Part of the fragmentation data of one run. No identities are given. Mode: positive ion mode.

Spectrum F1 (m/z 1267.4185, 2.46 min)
241.1116 , 12 | 324.7993 , 11 | 325.1128 , 85 | 326.1122 , 14 | 457.1391 , 12 | 487.1690 , 100 | 488.1712 , 11 | 650.2161 , 11 | 811.2754 , 11 | 1042.7078 , 12

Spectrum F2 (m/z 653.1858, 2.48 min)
97.0293 , 15 | 142.9471 , 13 | 163.0693 , 12 | 223.0631 , 13 | 285.2527 , 11 | 325.1206 , 20 | 337.1052 , 100 | 338.1105 , 25 | 340.1115 , 12 | 344.0894 , 13

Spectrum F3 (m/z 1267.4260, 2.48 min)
145.0462 , 21 | 295.1008 , 29 | 325.1136 , 100 | 327.1211 , 16 | 487.1668 , 59 | 488.1871 , 15 | 490.1601 , 13 | 649.2267 , 34 | 811.2697 , 17 | 975.1315 , 14

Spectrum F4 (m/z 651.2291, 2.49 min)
110.0740 , 15 | 272.0733 , 18 | 273.0360 , 14 | 337.1057 , 100 | 338.1140 , 21 | 375.0555 , 19 | 381.1627 , 13 | 400.0981 , 17 | 572.1641 , 13 | 592.6814 , 13

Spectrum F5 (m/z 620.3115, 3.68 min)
77.9389 , 17 | 213.0861 , 18 | 230.1138 , 100 | 231.1149 , 26 | 283.1516 , 15 | 356.1667 , 14 | 377.2261 , 14 | 488.2038 , 18 | 555.3107 , 17 | 561.1061 , 14

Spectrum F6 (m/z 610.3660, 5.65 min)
127.0333 , 58 | 128.0358 , 9 | 168.0775 , 11 | 200.0537 , 15 | 202.0662 , 15 | 337.1128 , 8 | 507.2393 , 12 | 583.3677 , 11 | 590.3702 , 9 | 610.3687 , 100

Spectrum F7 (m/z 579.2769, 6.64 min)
168.0767 , 15 | 176.9943 , 18 | 195.0041 , 16 | 230.9904 , 31 | 249.0026 , 15 | 301.1401 , 74 | 302.1427 , 21 | 353.2675 , 100 | 355.2687 , 15 | 579.2732 , 21

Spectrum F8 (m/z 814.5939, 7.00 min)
294.3139 , 13 | 295.3193 , 5 | 312.3234 , 9 | 349.2729 , 100 | 349.3171 , 5 | 350.2772 , 29 | 351.2806 , 6 | 466.3280 , 51 | 467.3342 , 14 | 488.3065 , 6

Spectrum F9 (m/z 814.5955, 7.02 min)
312.3263 , 11 | 349.2729 , 62 | 350.2764 , 34 | 445.2687 , 11 | 466.3291 , 100 | 467.3311 , 23 | 468.3282 , 21 | 488.3112 , 35 | 489.3155 , 16 | 510.2948 , 11

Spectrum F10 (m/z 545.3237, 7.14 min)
113.0011 , 59 | 195.0014 , 38 | 207.9990 , 44 | 341.3066 , 68 | 342.3066 , 21 | 359.2946 , 45 | 433.3283 , 39 | 443.2574 , 41 | 461.2619 , 100 | 462.2678 , 20

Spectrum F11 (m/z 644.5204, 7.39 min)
119.0883 , 12 | 262.2527 , 50 | 280.2656 , 22 | 341.1801 , 17 | 500.4839 , 86 | 501.4849 , 43 | 502.4881 , 15 | 518.4943 , 100 | 519.4950 , 25 | 520.5007 , 10

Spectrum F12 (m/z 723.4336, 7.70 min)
184.0823 , 20 | 206.8964 , 10 | 255.1259 , 10 | 321.2452 , 11 | 337.1069 , 28 | 373.2123 , 100 | 374.2111 , 49 | 385.2729 , 11 | 504.3456 , 11 | 548.3682 , 12

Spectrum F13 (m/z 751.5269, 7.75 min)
327.2305 , 100 | 328.2333 , 23 | 329.2343 , 2 | 330.2416 , 1 | 349.2146 , 1 | 427.3035 , 1 | 447.2879 , 10 | 448.2875 , 2 | 465.2993 , 6 | 466.2962 , 2

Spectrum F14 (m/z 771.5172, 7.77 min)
327.2308 , 100 | 328.2325 , 36 | 349.2111 , 60 | 350.2139 , 7 | 465.2948 , 6 | 467.2771 , 48 | 468.2831 , 15 | 469.2863 , 6 | 485.2842 , 7 | 486.2894 , 6

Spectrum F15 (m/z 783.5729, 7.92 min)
193.1576 , 30 | 194.1688 , 17 | 271.2058 , 15 | 372.2515 , 16 | 375.2292 , 26 | 385.2711 , 21 | 386.2708 , 18 | 403.2847 , 100 | 404.2852 , 58 | 586.4869 , 25

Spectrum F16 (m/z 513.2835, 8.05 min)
65.0407 , 7 | 104.1084 , 14 | 153.0543 , 7 | 170.0964 , 7 | 184.0745 , 9 | 276.2668 , 10 | 293.1632 , 7 | 353.2356 , 7 | 412.1966 , 7 | 513.2803 , 100

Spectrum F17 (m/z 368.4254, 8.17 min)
119.0871 , 15 | 129.0701 , 11 | 148.0859 , 16 | 149.0963 , 12 | 175.0449 , 12 | 189.1629 , 11 | 200.9523 , 15 | 218.0878 , 15 | 239.1283 , 15 | 368.4232 , 100

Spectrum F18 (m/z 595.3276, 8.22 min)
151.0130 , 9 | 173.1380 , 6 | 277.2259 , 5 | 523.3097 , 7 | 551.3008 , 13 | 567.3413 , 7 | 568.3261 , 9 | 577.3143 , 7 | 593.2822 , 6 | 595.3279 , 100

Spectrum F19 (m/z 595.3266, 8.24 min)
111.0880 , 8 | 124.9459 , 9 | 151.0150 , 8 | 159.0835 , 9 | 179.0572 , 9 | 377.2418 , 10 | 482.3000 , 10 | 567.3237 , 13 | 593.2728 , 17 | 595.3257 , 100

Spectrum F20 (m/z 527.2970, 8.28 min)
104.1031 , 14 | 147.0137 , 14 | 166.0582 , 11 | 183.0613 , 11 | 247.0902 , 12 | 341.3074 , 22 | 367.1713 , 12 | 485.3356 , 12 | 507.3045 , 15 | 527.2957 , 100

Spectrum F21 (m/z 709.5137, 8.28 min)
137.0545 , 8 | 187.0145 , 7 | 237.1649 , 7 | 313.0567 , 7 | 377.2424 , 100 | 377.3035 , 8 | 378.2443 , 21 | 378.2889 , 8 | 379.2483 , 11 | 485.3315 , 7

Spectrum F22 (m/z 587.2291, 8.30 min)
482.2085 , 9 | 483.2189 , 16 | 484.2223 , 12 | 500.2243 , 7 | 511.2109 , 27 | 512.2144 , 9 | 527.2048 , 14 | 543.2369 , 25 | 544.2396 , 11 | 587.2288 , 100

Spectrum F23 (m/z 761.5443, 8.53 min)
82.9465 , 8 | 97.0979 , 8 | 133.0638 , 10 | 155.9699 , 10 | 287.8068 , 11 | 365.2409 , 21 | 403.2617 , 100 | 404.2649 , 34 | 410.1931 , 9 | 559.3561 , 9

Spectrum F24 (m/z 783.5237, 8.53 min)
163.1101 , 13 | 189.0861 , 13 | 201.1606 , 13 | 215.1048 , 17 | 292.8024 , 13 | 401.3041 , 14 | 403.2591 , 100 | 404.2632 , 28 | 405.3081 , 15 | 409.3078 , 27

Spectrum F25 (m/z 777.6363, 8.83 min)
138.0630 , 11 | 203.0259 , 10 | 207.0621 , 9 | 297.1659 , 13 | 365.3046 , 100 | 365.3735 , 14 | 366.3091 , 15 | 367.3172 , 69 | 368.3259 , 15 | 433.2598 , 10

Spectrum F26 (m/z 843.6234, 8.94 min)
412.3255 , 24 | 416.3234 , 8 | 431.2533 , 17 | 431.2941 , 11 | 433.3072 , 50 | 434.3116 , 17 | 435.3192 , 11 | 451.3170 , 100 | 452.3213 , 15 | 453.3199 , 8

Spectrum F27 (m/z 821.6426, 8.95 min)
157.0542 , 5 | 169.0266 , 14 | 313.2183 , 6 | 315.2310 , 6 | 389.1840 , 5 | 393.3160 , 9 | 395.3296 , 5 | 397.3043 , 10 | 411.3255 , 100 | 412.3305 , 26

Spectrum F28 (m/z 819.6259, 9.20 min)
381.3091 , 6 | 399.3282 , 8 | 400.3335 , 11 | 421.3069 , 74 | 422.3101 , 26 | 423.3205 , 7 | 439.3183 , 100 | 440.3215 , 36 | 441.3274 , 8 | 462.3309 , 7

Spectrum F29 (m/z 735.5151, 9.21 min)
123.1176 , 25 | 137.0584 , 15 | 149.0942 , 16 | 206.0856 , 17 | 207.1769 , 17 | 337.1012 , 38 | 337.1643 , 18 | 338.3458 , 37 | 577.3289 , 20 | 735.5167 , 100

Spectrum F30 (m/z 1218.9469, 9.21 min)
421.3048 , 39 | 422.3112 , 25 | 423.3161 , 6 | 424.3161 , 6 | 439.3184 , 100 | 440.3206 , 36 | 441.3242 , 8 | 463.3369 , 7 | 819.6233 , 14 | 820.6365 , 9

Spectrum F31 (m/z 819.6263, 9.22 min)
93.0723 , 15 | 244.8521 , 17 | 259.9907 , 18 | 416.7418 , 16 | 421.3080 , 87 | 422.3167 , 39 | 423.3116 , 20 | 425.3069 , 17 | 439.3191 , 88 | 440.3199 , 100

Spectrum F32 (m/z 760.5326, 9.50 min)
133.0984 , 10 | 153.0888 , 9 | 226.9517 , 9 | 305.9336 , 9 | 337.1074 , 20 | 438.9969 , 9 | 439.2344 , 9 | 567.2451 , 10 | 624.2678 , 9 | 760.5333 , 100

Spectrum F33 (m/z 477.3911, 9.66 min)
95.0871 , 47 | 127.1151 , 48 | 198.2170 , 67 | 242.2863 , 48 | 256.2629 , 50 | 309.1091 , 46 | 326.3348 , 46 | 337.1053 , 100 | 347.1834 , 52 | 429.2926 , 64

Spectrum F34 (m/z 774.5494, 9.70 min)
117.0942 , 10 | 184.0713 , 11 | 195.0254 , 6 | 233.0229 , 7 | 247.1184 , 7 | 270.9764 , 6 | 401.7406 , 7 | 402.8190 , 6 | 441.3280 , 7 | 774.5498 , 100

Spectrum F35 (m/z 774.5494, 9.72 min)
125.0617 , 4 | 205.1189 , 4 | 216.1004 , 5 | 233.0110 , 4 | 246.9781 , 3 | 280.1365 , 4 | 369.2163 , 4 | 458.8631 , 4 | 709.0662 , 4 | 774.5481 , 100

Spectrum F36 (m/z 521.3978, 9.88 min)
105.0751 , 9 | 123.0427 , 9 | 133.0895 , 9 | 196.8726 , 10 | 205.0822 , 9 | 265.1838 , 11 | 288.2024 , 10 | 307.1454 , 9 | 359.0588 , 12 | 521.3954 , 100

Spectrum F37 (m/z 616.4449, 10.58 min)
65.0487 , 16 | 82.9472 , 18 | 113.1106 , 19 | 125.0748 , 14 | 147.0764 , 13 | 163.0722 , 14 | 558.4844 , 100 | 559.4860 , 41 | 560.5024 , 26 | 561.5872 , 14

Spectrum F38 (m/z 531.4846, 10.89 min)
82.9481 , 18 | 107.9689 , 15 | 125.0212 , 16 | 161.0246 , 15 | 200.8615 , 16 | 208.8933 , 17 | 216.9216 , 23 | 306.2074 , 15 | 327.0237 , 16 | 531.4839 , 100

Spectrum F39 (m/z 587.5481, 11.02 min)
85.1061 , 14 | 87.9778 , 19 | 165.9282 , 13 | 177.0129 , 13 | 177.1187 , 14 | 251.1952 , 13 | 269.1577 , 14 | 285.1332 , 14 | 566.7924 , 14 | 587.5499 , 100

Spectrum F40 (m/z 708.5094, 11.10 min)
98.0639 , 9 | 495.2668 , 52 | 496.2661 , 24 | 551.3261 , 51 | 552.3279 , 18 | 607.3913 , 100 | 608.3915 , 21 | 609.3997 , 12 | 663.4512 , 61 | 664.4537 , 43

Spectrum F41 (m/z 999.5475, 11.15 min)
218.9214 , 10 | 323.1820 , 9 | 337.1056 , 100 | 338.1088 , 20 | 338.1495 , 11 | 346.9645 , 9 | 508.9038 , 11 | 685.4395 , 11 | 686.4300 , 11 | 720.8911 , 9

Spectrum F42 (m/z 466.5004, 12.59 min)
90.9793 , 20 | 103.0936 , 15 | 111.1154 , 15 | 130.1248 , 15 | 172.0571 , 17 | 242.2538 , 19 | 256.2639 , 29 | 279.1193 , 16 | 350.0750 , 19 | 466.4961 , 100

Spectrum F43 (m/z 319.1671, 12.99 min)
107.0608 , 18 | 113.9686 , 15 | 150.1202 , 16 | 199.0943 , 15 | 212.1050 , 39 | 213.1143 , 41 | 214.1205 , 23 | 237.1131 , 37 | 278.1449 , 25 | 319.1675 , 100

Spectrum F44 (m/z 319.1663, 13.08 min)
63.9471 , 8 | 107.0610 , 13 | 172.0906 , 6 | 213.1143 , 30 | 214.1106 , 9 | 236.1058 , 7 | 237.1138 , 19 | 261.1074 , 6 | 278.1375 , 18 | 319.1660 , 100

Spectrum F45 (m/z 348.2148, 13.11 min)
148.0851 , 22 | 165.1134 , 36 | 189.1144 , 21 | 190.0960 , 14 | 191.0922 , 20 | 206.1404 , 100 | 207.1225 , 20 | 230.1401 , 45 | 232.1435 , 19 | 248.1488 , 64

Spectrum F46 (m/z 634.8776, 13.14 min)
96.9179 , 13 | 158.9660 , 56 | 185.0516 , 14 | 224.0086 , 15 | 226.9521 , 100 | 227.9545 , 14 | 237.1160 , 17 | 362.9227 , 28 | 362.9860 , 17 | 504.2916 , 15

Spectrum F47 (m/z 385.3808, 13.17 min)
123.1285 , 8 | 140.0932 , 8 | 149.0576 , 8 | 213.1126 , 8 | 214.1237 , 9 | 237.1161 , 10 | 295.1546 , 8 | 324.3282 , 100 | 325.3306 , 30 | 359.1862 , 8

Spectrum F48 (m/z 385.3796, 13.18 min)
239.0946 , 10 | 268.1307 , 12 | 277.1401 , 11 | 302.1521 , 10 | 324.2878 , 11 | 324.3253 , 100 | 325.3286 , 27 | 326.0011 , 13 | 345.1864 , 11 | 369.1742 , 12

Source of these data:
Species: Porites
Instrument: maXis
Study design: Coral (Porites) samples were collected to allow 3D visualization of the coral metabolome.
Material: coral tissue
Title: 3D Coral Metabolomics
